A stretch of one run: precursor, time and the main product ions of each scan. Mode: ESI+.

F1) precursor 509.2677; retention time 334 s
strong (>30%): 509.2730
medium (5-30%): 142.9404 147.0550 173.1337 184.0664 185.9830 208.9680 251.1200 268.2636 275.1919 276.7823 279.1514 286.2049 293.2237 323.1500 325.0454 344.0710 347.2272 363.2470 380.8544 394.9136 399.2880 422.8423 449.2625 457.2365 459.1194 473.3257 491.3064

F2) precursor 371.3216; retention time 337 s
strong (>30%): 268.2621
medium (5-30%): 95.0896 123.0421 130.0737 137.0909 149.1328 158.0431 159.1182 160.0585 161.9935 162.0125 163.0713 168.0312 173.9935 185.0910 185.9856 191.0819 210.8911 231.0838 233.2155 241.1055 243.0923 269.2618 303.9804 309.1375 324.1773 339.1747 348.1472

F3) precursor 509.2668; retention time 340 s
strong (>30%): 509.2710
medium (5-30%): 121.0986 145.1092 148.1262 158.9654 169.0573 170.9906 186.0484 235.1225 236.9234 251.1234 253.1333 265.2536 289.1351 293.2274 304.2517 313.0803 315.2356 327.8793 333.0238 344.8693 355.1680 377.0967 391.3035 401.2953 432.8252 460.8828 467.2236

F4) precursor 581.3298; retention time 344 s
strong (>30%): 174.0894 193.0394 195.0353
medium (5-30%): 112.1129 116.0699 147.0792 175.0760 176.0752 176.1059 189.1608 192.1022 194.0398 210.0668 211.0551 221.0763 222.0836 228.0792 229.0818 236.1940 237.2053 262.1378 290.1409 297.2202 371.0798 416.2315 418.2354 420.2463 434.2462

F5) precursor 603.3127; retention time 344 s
strong (>30%): 506.2658 507.2675
medium (5-30%): 145.0970 171.0997 243.9404 245.1417 265.9669 287.1719 312.2388 337.0853 387.2194 391.2715 396.2356 396.8578 415.2240 418.8493 488.2615 489.2551 490.2467 491.2666 507.8401 508.2567 509.2599 510.5031 512.6233 521.2568 545.2592 603.3143

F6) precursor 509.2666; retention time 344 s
strong (>30%): 509.2719
medium (5-30%): 104.1124 133.1055 142.9356 151.1129 173.0813 229.8724 265.1398 315.6877 315.7937 323.1285 324.1525 329.1667 331.1194 333.1724 338.7169 339.0540 360.8953 365.8042 371.1948 394.9689 395.2973 399.9285 405.3516 427.2531 437.1831 448.2716 491.2975

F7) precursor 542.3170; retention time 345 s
strong (>30%): 184.0718
medium (5-30%): 104.1123 124.9997 146.9777 158.9577 164.9166 185.0768 186.0780 200.9562 211.1340 216.1051 258.1126 260.0539 273.9255 278.2075 284.9973 304.1193 323.1499 336.1760 365.6557 382.8026 427.1172 434.8433 476.3092 478.0699 478.2744 509.2447 540.5153

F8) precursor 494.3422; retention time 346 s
strong (>30%): 184.0703 494.3474
medium (5-30%): 91.0675 124.1307 127.0209 127.0860 142.0565 144.1038 158.9075 163.9111 181.0145 185.0737 198.9777 205.9066 218.1432 235.0947 236.1552 237.0455 237.1471 276.0178 284.1345 288.9192 340.8667 343.2260 369.2035 387.1918 393.1554 464.2722

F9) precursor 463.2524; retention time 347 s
strong (>30%): 274.1765 463.2563
medium (5-30%): 172.0389 174.0909 186.0508 187.0594 212.0670 275.1821 306.1105 356.2041 357.2126
weak (<5%): 93.0706 119.0855 123.0400 173.9911 180.1494 188.0488 203.1431 212.1012 219.0968 239.0877 255.1287 272.1039 299.1500 307.1082 395.1431 405.2356 461.2756

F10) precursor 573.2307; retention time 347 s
strong (>30%): 573.2300
medium (5-30%): 105.0669 158.9929 173.0866 200.9507 215.1117 246.9336 264.9650 282.8981 287.0945 297.0839 301.1248 315.1717 336.9064 357.1922 365.2298 379.8531 392.9426 395.1431 400.2989 413.1827 441.2374 489.2530 515.3578 529.1246 536.1566 545.1711 565.1039

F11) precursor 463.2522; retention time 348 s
strong (>30%): 356.2090 463.2555
medium (5-30%): 104.1042 107.9670 124.1240 140.1181 141.0833 142.9474 158.0181 172.0327 173.0446 186.0517 187.0579 205.2047 212.0661 228.0023 245.1105 247.1931 254.0774 258.0934 271.1033 274.1776 341.1828 357.2107 365.2068 378.8915 379.1938 393.1673

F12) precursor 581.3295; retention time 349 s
strong (>30%): 174.0886 193.0395
medium (5-30%): 147.0808 159.0779 160.0820 175.0917 192.1014 194.0428 195.0369 228.0784 234.1870 236.1966 237.2036 380.2608 416.2327 434.2494
weak (<5%): 104.1060 135.1206 139.0997 148.0894 189.1612 196.0376 206.1835 212.0782 230.0753 237.1371 272.1328 552.2989

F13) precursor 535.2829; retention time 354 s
strong (>30%): 535.2891
medium (5-30%): 115.0740 128.9506 173.1364 179.9025 198.9611 203.0524 268.8930 291.1453 305.9655 310.0695 330.8446 333.2018 372.1774 395.0484 409.2682 411.1869 417.1489 419.1919 421.2277 438.8997 440.8364 470.2137 496.1447 513.1151 519.3234 533.0968 533.2783

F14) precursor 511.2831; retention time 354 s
strong (>30%): 511.2899
medium (5-30%): 104.1124 109.1012 161.1309 171.0816 176.1531 224.1053 230.9329 239.1433 246.8806 259.2044 270.2000 280.1759 281.1736 282.1690 288.9861 323.1789 337.0783 338.1425 353.2613 380.1870 386.9730 393.2309 415.2365 435.1759 442.1788 506.8364 509.3192

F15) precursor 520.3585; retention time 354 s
strong (>30%): 114.0387 119.0834 125.0549 142.9381 143.0666 152.0564 162.0870 173.0235 191.0877 194.9976 218.1347 236.1428 264.1300 300.9178 302.1723 311.1253 321.1356 324.1564 334.8385 342.8984 349.2702 389.2353 411.4250 424.2680 448.3394 473.1746 476.2446 477.2701

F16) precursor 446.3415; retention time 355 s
strong (>30%): 236.1493 446.3481
medium (5-30%): 103.0390 144.1032 145.1019 153.9569 166.8623 168.0831 178.8790 189.0862 194.9532 203.1829 207.0336 218.1406 219.0793 227.9696 229.1098 232.9334 242.1999 276.6967 280.1268 285.2394 321.1642 372.8920 380.1831 390.1979 398.1756 399.2287

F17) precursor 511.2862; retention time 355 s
strong (>30%): 511.2923
medium (5-30%): 93.0764 109.1021 121.0986 132.1065 134.0165 150.0459 152.9437 171.0791 224.1097 236.9662 280.1736 288.9219 296.1141 298.1829 313.0661 349.2516 352.0803 368.0691 383.2043 397.1596 423.2234 440.7529 447.1561 450.0900 492.3838 509.0972 509.3532

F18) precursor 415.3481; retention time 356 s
strong (>30%): 115.0868
medium (5-30%): 93.0687 107.9670 111.1142 116.0682 117.0743 120.9825 121.1007 133.0955 141.0645 157.1314 158.0789 159.0782 160.9917 166.1637 181.1164 248.2426 273.2147 290.1341 301.0972 334.3178 339.0248 350.1782 352.2780 358.2273 379.3258 381.2003 398.3134

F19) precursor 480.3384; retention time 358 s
strong (>30%): 104.1069 184.0724
medium (5-30%): 125.0325 142.0757 184.1043 185.0751 193.9596 209.0861 211.0909 224.8820 229.1249 248.1644 257.1354 271.0512 281.0969 289.9308 292.1751 311.2587 319.1664 327.1732 354.0173 355.1828 365.1615 375.1821 379.2252 395.2185 400.1836 421.2317

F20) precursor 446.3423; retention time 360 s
strong (>30%): 236.1473 428.3445 446.3479
medium (5-30%): 142.9381 144.0658 144.1016 158.9654 162.1089 171.0192 178.0999 191.0713 236.2010 239.1557 240.0737 243.9500 249.1593 263.2316 271.7005 285.2407 289.1791 321.1322 341.2558 380.1832 384.3419 389.1490 399.2527 429.3408 431.8114

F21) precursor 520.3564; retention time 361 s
strong (>30%): 184.0698 520.3594
medium (5-30%): 104.1034 109.1033 111.0095 130.0627 162.9167 206.9621 226.9521 236.1571 280.0403 282.9788 302.9895 325.0566 331.2757 347.1869 359.2266 361.1341 361.2778 365.0743 395.4720 402.8758 434.2011 434.2426 455.2477 463.2573 502.3795 502.4241

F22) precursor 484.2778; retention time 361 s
strong (>30%): 147.0769 149.0967 192.1060 193.0409 194.0442
medium (5-30%): 97.0658 128.0640 147.0986 159.0809 163.1657 164.1102 174.0879 177.1637 183.0585 192.0586 194.9321 196.0375 203.1773 228.0869 236.1490 236.1966 291.1693 297.1289 302.9167 306.2407 337.1918 341.1319 347.0423

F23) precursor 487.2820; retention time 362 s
strong (>30%): 95.0878 123.1196 152.0737 153.0914 160.0943 161.0272 173.0763 174.0937 175.0824 182.0713 190.9228 194.0428 195.0333 207.1167 213.0386 217.1277 221.0752 228.1470 242.8788 247.1404 259.0657 277.0707 287.2398 292.2161 349.1737 399.9171 417.1409 473.0406

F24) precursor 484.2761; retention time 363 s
strong (>30%): 104.1105 105.1119 123.0777 131.0860 184.0694 185.0755 193.0413 216.0148 224.1932 243.0153 263.1574 301.0733 311.2499 313.9120 314.0248 341.1686 373.2496 379.8031 417.2426 440.8408 441.3382 457.7266 467.3528
medium (5-30%): 97.1050 137.1355 192.0961 275.0305 434.2052

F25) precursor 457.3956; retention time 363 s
strong (>30%): 116.0704 158.0798 380.3152 398.3247 457.3969
medium (5-30%): 99.0422 104.1063 109.1011 112.0750 114.0559 117.0746 132.9724 175.1427 189.0161 194.1064 247.2433 277.2824 282.2733 292.9783 295.1010 349.1063 354.3279 354.3579 382.2967 390.8426 398.6639 399.3259 403.2827

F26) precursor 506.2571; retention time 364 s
strong (>30%): 115.0717 133.1010 171.0399 176.9882 184.0745 188.9176 194.9995 231.9016 237.9228 246.8992 279.1846 284.9772 286.1039 293.1896 303.9841 306.2159 311.2533 312.2670 323.2502 358.0540 431.1991 431.7944 441.2665 443.2462 444.2650 486.6722 503.3071 504.1960

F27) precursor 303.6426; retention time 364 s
strong (>30%): 91.0561 104.1077 112.9897 124.9967 139.0302 180.9563 181.0267 184.0732 192.9526 212.2377 228.9723
medium (5-30%): 104.9976 105.0669 117.0702 146.1064 150.0482 162.9440 166.0627 175.1111 196.2027 201.1199 203.1317 212.9193 214.1320 223.9725 227.8702 248.0670 271.1264

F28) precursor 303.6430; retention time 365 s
strong (>30%): 112.9911 115.9786 116.0557 125.0013 130.0782 131.0014 133.0641 145.0969 149.1304 153.0665 166.0602 180.9581 184.0719 191.0241 210.9664 212.2386 213.0497 213.2377 232.0468 240.0938 243.0644 246.9208 255.8823 266.1906 275.1751 282.1451 285.1349 296.1307

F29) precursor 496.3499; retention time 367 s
strong (>30%): 184.0714
medium (5-30%): 104.1061 119.0853 124.9992 142.9306 177.9879 185.0763 223.1389 236.1473 236.2493 274.9175 285.0406 314.3096 328.7872 364.9591 381.1646 479.3931 493.2530
weak (<5%): 118.0473 133.1168 150.0626 240.2427 297.1280 313.2731 325.2705 479.3409 493.3988 494.2724

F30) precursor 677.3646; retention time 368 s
strong (>30%): 677.3719
medium (5-30%): 239.2325 325.1317 345.9270 406.1939 415.8816 515.3243 518.2219 531.3383 631.2175 675.3134
weak (<5%): 200.9451 231.1659 250.1718 262.2057 262.2702 315.2814 337.2537 351.1212 353.1902 355.0403 368.0805 385.8893 389.2863 397.2230 420.2520 508.2532 558.2321

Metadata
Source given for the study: Scleractinia
Mass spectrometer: maXis
Preparation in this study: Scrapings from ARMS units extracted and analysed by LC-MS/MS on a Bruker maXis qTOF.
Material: ARMS unit scrapings
Method: maXis qTOF LC-MS
Setting: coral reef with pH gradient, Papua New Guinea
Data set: Papua New Guinea pH gradient ARMS
Repository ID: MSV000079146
